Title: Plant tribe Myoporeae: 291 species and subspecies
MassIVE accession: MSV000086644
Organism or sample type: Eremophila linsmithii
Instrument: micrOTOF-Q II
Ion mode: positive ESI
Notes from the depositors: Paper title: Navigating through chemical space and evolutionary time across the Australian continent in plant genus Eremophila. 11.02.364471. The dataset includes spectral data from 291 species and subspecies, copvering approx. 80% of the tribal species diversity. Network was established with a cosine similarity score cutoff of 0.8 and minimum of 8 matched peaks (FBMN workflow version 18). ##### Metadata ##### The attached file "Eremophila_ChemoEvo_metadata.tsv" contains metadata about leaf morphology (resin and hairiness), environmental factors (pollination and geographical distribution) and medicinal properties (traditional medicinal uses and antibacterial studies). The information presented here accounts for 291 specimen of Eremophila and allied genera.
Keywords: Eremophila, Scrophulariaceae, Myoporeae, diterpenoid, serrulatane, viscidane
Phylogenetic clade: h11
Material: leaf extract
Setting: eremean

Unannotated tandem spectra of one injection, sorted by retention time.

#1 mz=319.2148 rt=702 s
81.0689 95
93.0701 59
95.0862 39
105.0701 37
107.0853 50
119.0865 70
121.1013 65
131.0852 35
159.1175 100
161.1324 32
187.1480 66
201.1642 32
215.1442 74
273.2223 34

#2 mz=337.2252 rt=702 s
107.0852 51
119.0856 59
121.0994 44
123.1147 28
125.0957 36
137.0928 29
145.1013 39
149.1334 36
151.1118 94
157.1004 39
159.1169 100
161.1344 34
177.1252 99
301.2155 34

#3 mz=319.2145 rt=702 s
81.0695 77
93.0699 57
95.0866 43
105.0698 46
107.0850 34
119.0858 66
121.1002 75
133.1007 31
145.1010 37
159.1171 100
161.1334 37
187.1491 73
201.1635 38
215.1420 52

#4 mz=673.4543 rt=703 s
119.0846 7
121.1002 6
145.1008 6
159.1148 7
187.1496 5
255.2110 13
273.2224 51
274.2191 11
291.2291 16
301.2171 36
302.2155 11
319.2269 100
320.2285 24
337.2349 6

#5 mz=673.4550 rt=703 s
119.0849 4
161.1287 5
187.1452 4
197.1309 4
255.2111 12
273.2224 40
274.2231 9
283.2076 5
291.2344 13
301.2167 34
302.2184 9
319.2255 100
320.2325 21
337.2379 5

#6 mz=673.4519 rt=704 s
159.1170 4
161.1321 7
187.1499 3
255.2106 14
273.2207 48
274.2251 8
283.2051 6
291.2303 14
292.2314 5
301.2157 44
302.2195 11
319.2263 100
320.2304 24
337.2385 4

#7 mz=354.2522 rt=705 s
81.0699 55
105.0698 46
107.0846 45
119.0852 100
121.0998 60
135.1148 49
145.1011 64
159.1156 78
161.1334 44
187.1488 61
199.1488 48
255.2099 72
273.2206 49
301.2109 55

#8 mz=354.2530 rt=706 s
81.0685 60
93.0701 46
105.0687 52
119.0853 90
121.1010 100
135.1173 46
145.1001 49
159.1177 95
161.1335 53
187.1488 48
197.1291 39
199.1498 44
255.2091 51
301.2169 45

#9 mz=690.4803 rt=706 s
161.1334 2
255.2121 4
273.2212 15
274.2210 3
283.1999 2
291.2306 6
301.2157 17
302.2163 3
319.2257 100
320.2293 26
337.2371 12
338.2374 3
354.2584 4

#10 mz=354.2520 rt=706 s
81.0703 50
95.0856 34
105.0708 36
107.0866 37
119.0851 100
121.1027 66
145.1008 35
159.1157 69
161.1320 59
187.1462 33
199.1481 43
255.2119 48
283.2038 31
301.2185 39

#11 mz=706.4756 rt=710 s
135.1253 6
159.1375 6
175.1454 7
241.1491 7
283.2067 7
301.2126 32
319.2231 100
320.2336 37
337.2348 24
338.2395 13
354.2722 10
354.4078 7
355.2531 7
370.2528 7

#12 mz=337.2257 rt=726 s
81.0698 81
93.0698 60
95.0860 68
105.0695 53
107.0843 100
109.1022 63
119.0854 54
133.1012 45
135.1161 68
147.1158 43
149.1319 54
159.1163 47
161.1307 49
175.1498 49

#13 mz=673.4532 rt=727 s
95.0872 7
109.1007 6
149.1331 5
161.1336 5
245.1526 6
255.2112 24
256.2100 6
273.2253 10
283.2051 10
301.2155 100
302.2189 19
319.2261 43
320.2300 12
337.2408 16

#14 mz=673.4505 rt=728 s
109.1012 4
149.1290 6
159.1189 4
161.1298 4
199.1473 4
255.2109 33
256.2143 6
273.2233 9
283.2065 8
301.2149 100
302.2205 14
319.2256 33
320.2287 10
337.2385 10

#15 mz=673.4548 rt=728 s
81.0700 6
121.0969 4
153.0924 4
161.1305 6
245.1531 7
255.2120 27
256.2137 5
273.2201 10
283.2065 13
301.2168 100
302.2215 25
319.2254 23
320.2299 8
337.2323 11

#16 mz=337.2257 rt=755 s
79.0548 33
81.0695 43
83.0856 25
93.0702 56
95.0871 44
107.0851 58
109.0995 34
119.0849 68
121.1014 48
123.0799 30
135.1170 37
137.0956 100
149.1354 26
165.0889 32

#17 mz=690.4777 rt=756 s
129.0804 3
193.1237 3
199.1519 3
235.1893 3
255.2067 2
283.1956 3
301.2125 17
302.2238 4
319.2253 51
320.2269 15
337.2354 100
338.2396 33
354.2641 7
355.2607 3

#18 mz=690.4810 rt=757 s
165.0894 3
283.1999 2
301.2167 8
319.2271 56
320.2308 11
337.2376 100
338.2406 17
338.3893 2
339.2451 4
354.2639 9

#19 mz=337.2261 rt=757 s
81.0703 36
93.0702 45
95.0853 55
105.0703 33
107.0847 67
109.1020 41
119.0857 74
121.1000 51
135.1165 42
137.0965 100
147.1176 34
149.1316 27
159.1188 35
165.0917 41

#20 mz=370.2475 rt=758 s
81.0694 74
93.0703 45
95.0846 40
105.0693 75
107.0867 29
119.0853 100
121.1014 30
135.1151 25
143.0854 26
145.1015 44
157.0987 35
159.1193 59
161.1319 33
255.2113 43

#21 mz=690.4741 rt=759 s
105.0672 4
165.0985 5
175.1123 3
283.2032 6
301.2133 14
302.2532 3
319.2274 46
320.2271 12
337.2363 100
337.3669 3
338.2410 23
339.2438 4
354.2704 8
355.2588 3

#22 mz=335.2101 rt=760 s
81.0699 76
93.0692 73
95.0868 68
105.0697 54
107.0858 100
109.1006 43
119.0868 49
121.1016 89
135.0816 38
135.1146 46
137.0952 95
147.1158 57
161.1315 46
165.0888 55

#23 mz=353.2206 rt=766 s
79.0545 34
81.0701 68
93.0693 100
95.0850 99
105.0692 41
107.0848 87
109.0638 30
109.1003 59
119.0842 58
121.1014 60
133.1014 44
135.1167 51
159.1155 38
161.1316 53

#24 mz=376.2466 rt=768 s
208.1350 8
209.1273 46
210.1202 16
218.1318 23
276.2037 11
292.2002 68
293.1925 57
294.1956 11
300.9349 8
302.1836 100
303.1821 14
303.2215 10
358.2505 15
359.2662 8

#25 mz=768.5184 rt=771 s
376.2582 100
377.2606 21
378.2591 3
393.2837 76
394.2766 16
395.2868 3

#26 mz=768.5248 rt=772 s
376.2572 100
377.2577 30
377.3406 3
377.4229 2
378.2581 4
393.2881 68
394.2889 22

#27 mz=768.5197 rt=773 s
339.1197 3
376.2588 100
376.3832 4
377.2572 20
378.2599 4
393.2845 52
393.4538 3
394.2819 19
395.2701 3

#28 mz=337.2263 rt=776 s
81.0685 86
93.0706 57
95.0836 100
105.0700 51
107.0851 65
109.0991 64
121.1010 41
123.0805 41
123.1164 47
131.0875 47
133.1004 50
135.1155 46
159.1185 60
161.1309 60

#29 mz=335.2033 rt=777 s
81.0693 100
93.0707 64
95.0848 58
107.0876 66
109.1029 38
119.0851 42
121.1017 52
123.1156 36
133.1002 46
135.1152 38
137.0929 35
145.1001 39
147.1163 54
161.1303 41

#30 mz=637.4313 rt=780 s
69.0672 14
143.0864 38
145.0992 14
163.1457 15
173.1344 16
189.0894 26
199.1455 25
219.1367 16
245.1607 13
255.2096 79
283.2066 39
301.2159 100
302.2163 31
319.2282 20
